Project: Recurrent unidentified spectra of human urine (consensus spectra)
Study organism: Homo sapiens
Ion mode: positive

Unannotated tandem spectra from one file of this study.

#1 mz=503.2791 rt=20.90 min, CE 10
503.279 [100]
327.195 [1]
162.113 [1]

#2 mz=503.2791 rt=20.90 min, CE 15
503.279 [100]
327.195 [1]
311.155 [1]
281.175 [2]
162.113 [1]

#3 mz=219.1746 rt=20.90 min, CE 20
219.175 [100]
203.143 [6]

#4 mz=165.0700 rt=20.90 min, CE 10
165.070 [100]

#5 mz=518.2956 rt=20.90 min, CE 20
518.296 [84]
342.264 [100]
283.191 [12]

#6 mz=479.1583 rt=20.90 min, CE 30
201.047 [100]

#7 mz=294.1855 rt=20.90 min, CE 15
294.186 [100]
276.204 [1]
271.122 [1]
234.059 [1]
217.122 [1]
215.071 [1]
167.086 [3]

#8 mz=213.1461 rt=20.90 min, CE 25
213.146 [100]
190.987 [7]
190.007 [6]
185.132 [6]
185.103 [10]
173.001 [4]
172.977 [17]
171.117 [13]
170.079 [4]
167.971 [4]
166.987 [26]
157.101 [15]
154.966 [8]
149.961 [8]
149.940 [17]
148.977 [13]
143.085 [8]
134.996 [8]
132.982 [7]
131.974 [4]
131.929 [6]
131.085 [4]
129.069 [4]
116.985 [15]
98.975 [19]
95.085 [4]
93.069 [4]
89.059 [5]
88.952 [6]
84.959 [9]
83.085 [4]
81.069 [5]
69.069 [6]
57.069 [4]
56.964 [7]
55.053 [5]

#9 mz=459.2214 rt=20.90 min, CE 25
459.222 [28]
283.189 [100]

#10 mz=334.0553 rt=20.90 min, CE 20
334.056 [10]
311.040 [100]
293.067 [6]
293.029 [58]
267.051 [13]
249.040 [76]
247.024 [16]
239.019 [74]
217.084 [6]
122.026 [5]

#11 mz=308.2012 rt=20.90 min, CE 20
308.201 [100]
167.086 [2]

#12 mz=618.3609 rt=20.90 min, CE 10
618.360 [100]
204.084 [1]

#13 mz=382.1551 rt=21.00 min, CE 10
382.155 [100]
359.912 [2]
359.174 [2]
359.117 [1]
357.015 [1]
336.189 [2]
302.175 [4]
297.063 [1]
132.134 [1]
131.916 [1]
61.029 [1]

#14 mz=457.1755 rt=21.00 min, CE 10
457.174 [100]
402.197 [2]
367.660 [2]
281.172 [4]
178.226 [5]
131.070 [3]
78.889 [3]

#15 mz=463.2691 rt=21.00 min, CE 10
463.269 [100]
445.256 [8]
445.220 [7]
440.238 [8]
433.317 [8]
393.762 [7]
341.409 [7]
298.959 [5]
287.200 [23]
287.161 [30]
271.240 [7]
269.226 [47]
269.190 [9]
269.153 [14]
252.131 [13]
251.131 [7]
217.032 [7]
209.119 [8]
209.014 [5]
178.227 [12]
90.916 [4]
72.969 [4]

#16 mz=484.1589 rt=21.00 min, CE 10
484.159 [100]
461.186 [1]
443.122 [2]
308.194 [2]
308.126 [28]

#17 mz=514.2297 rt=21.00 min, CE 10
514.230 [86]
494.999 [6]
494.256 [6]
473.145 [12]
439.196 [6]
389.145 [100]
372.117 [6]
335.237 [6]
323.906 [6]
321.206 [10]
314.113 [16]
303.195 [22]
195.076 [36]
155.143 [8]
88.978 [6]

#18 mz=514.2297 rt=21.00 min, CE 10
514.229 [83]
473.147 [6]
439.196 [5]
389.145 [100]
321.206 [13]
314.113 [18]
303.196 [10]
195.076 [34]
178.227 [4]

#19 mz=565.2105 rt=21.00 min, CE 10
565.217 [100]
558.186 [5]
553.098 [6]
547.171 [13]
524.114 [5]
505.160 [56]
449.199 [6]
445.139 [38]
431.158 [8]
409.711 [5]
370.979 [5]
338.197 [5]
291.918 [5]
235.114 [3]
202.247 [3]
202.182 [6]

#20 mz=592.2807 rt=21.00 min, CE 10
592.280 [16]
587.274 [23]
569.264 [100]
551.254 [22]
204.087 [30]

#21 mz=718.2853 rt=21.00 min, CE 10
718.284 [44]
701.283 [7]
700.275 [18]
614.275 [4]
585.266 [4]
584.263 [23]
580.144 [5]
563.139 [4]
562.133 [25]
544.122 [5]
542.252 [9]
500.133 [5]
482.121 [9]
472.137 [7]
459.130 [25]
447.124 [12]
446.121 [100]
428.112 [5]
405.114 [6]
404.111 [48]

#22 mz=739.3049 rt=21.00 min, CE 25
487.117 [9]
469.106 [77]
371.991 [6]
348.975 [72]
330.965 [100]
312.954 [19]
294.944 [10]
288.954 [8]
271.206 [27]
253.196 [15]
83.086 [7]

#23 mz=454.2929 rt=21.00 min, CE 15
454.293 [100]
449.258 [3]
431.245 [7]
431.212 [2]
426.307 [1]
426.123 [2]
424.931 [1]
413.237 [2]
413.200 [1]
400.329 [4]
376.180 [1]
356.881 [1]
279.158 [1]
278.195 [2]
242.949 [1]
226.069 [1]
173.057 [1]
161.133 [1]
67.956 [1]
52.025 [1]

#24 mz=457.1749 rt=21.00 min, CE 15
457.175 [100]
434.184 [6]
397.152 [9]
393.261 [5]
341.163 [11]
299.152 [10]
287.983 [6]
281.209 [10]
281.172 [35]
281.143 [6]
263.163 [7]
243.801 [4]
204.174 [6]
179.099 [5]
175.783 [6]
131.070 [6]
101.884 [3]
94.100 [3]
65.888 [5]

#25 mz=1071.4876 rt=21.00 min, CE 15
739.306 [5]
487.117 [11]
469.106 [100]
271.206 [11]

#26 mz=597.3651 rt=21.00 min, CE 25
597.357 [59]
561.341 [5]
543.334 [10]
472.272 [40]
471.270 [15]
403.323 [12]
385.311 [100]
367.301 [31]
349.290 [26]
323.274 [9]
253.196 [6]
239.180 [4]
199.181 [4]
197.081 [4]
162.113 [4]
129.091 [10]

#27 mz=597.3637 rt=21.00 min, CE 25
597.355 [53]
543.332 [8]
472.271 [29]
471.268 [16]
470.265 [5]
403.320 [10]
385.310 [100]
367.299 [27]
349.288 [20]
323.272 [7]
253.195 [8]
129.091 [10]

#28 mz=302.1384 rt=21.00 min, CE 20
302.138 [100]
243.156 [1]
106.065 [1]
85.028 [2]

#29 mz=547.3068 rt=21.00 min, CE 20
547.307 [100]
450.716 [2]
450.211 [2]
425.273 [1]
418.264 [2]
389.148 [2]
372.125 [3]
371.242 [2]
371.219 [4]
371.184 [6]
369.289 [1]
368.280 [12]
314.885 [1]
307.191 [3]
292.090 [2]
257.072 [1]
200.149 [1]
151.812 [1]
138.846 [1]
138.139 [1]
134.992 [1]
130.049 [2]
123.139 [1]
114.949 [2]
79.024 [2]

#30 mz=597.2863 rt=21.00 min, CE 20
597.286 [83]
569.264 [18]
551.255 [4]
538.211 [40]
436.179 [16]
162.113 [100]

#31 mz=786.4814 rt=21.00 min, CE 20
274.184 [100]
257.157 [55]
179.143 [9]
178.225 [7]
161.132 [5]
137.132 [7]

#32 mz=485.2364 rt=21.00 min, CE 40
327.149 [5]
309.204 [100]

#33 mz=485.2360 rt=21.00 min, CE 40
327.149 [5]
309.204 [100]

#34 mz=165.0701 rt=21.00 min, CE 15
165.070 [100]

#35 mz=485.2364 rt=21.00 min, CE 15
485.236 [97]
309.204 [100]

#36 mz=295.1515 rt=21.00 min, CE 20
295.152 [100]
251.162 [1]

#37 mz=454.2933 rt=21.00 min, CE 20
454.293 [100]
431.247 [1]
279.157 [1]
278.173 [1]

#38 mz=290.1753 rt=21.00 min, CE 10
290.175 [100]
290.140 [8]

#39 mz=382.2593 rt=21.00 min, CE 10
382.318 [3]
382.259 [100]

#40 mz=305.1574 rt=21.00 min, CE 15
305.157 [100]
287.201 [1]
287.164 [1]
264.068 [1]
180.102 [1]
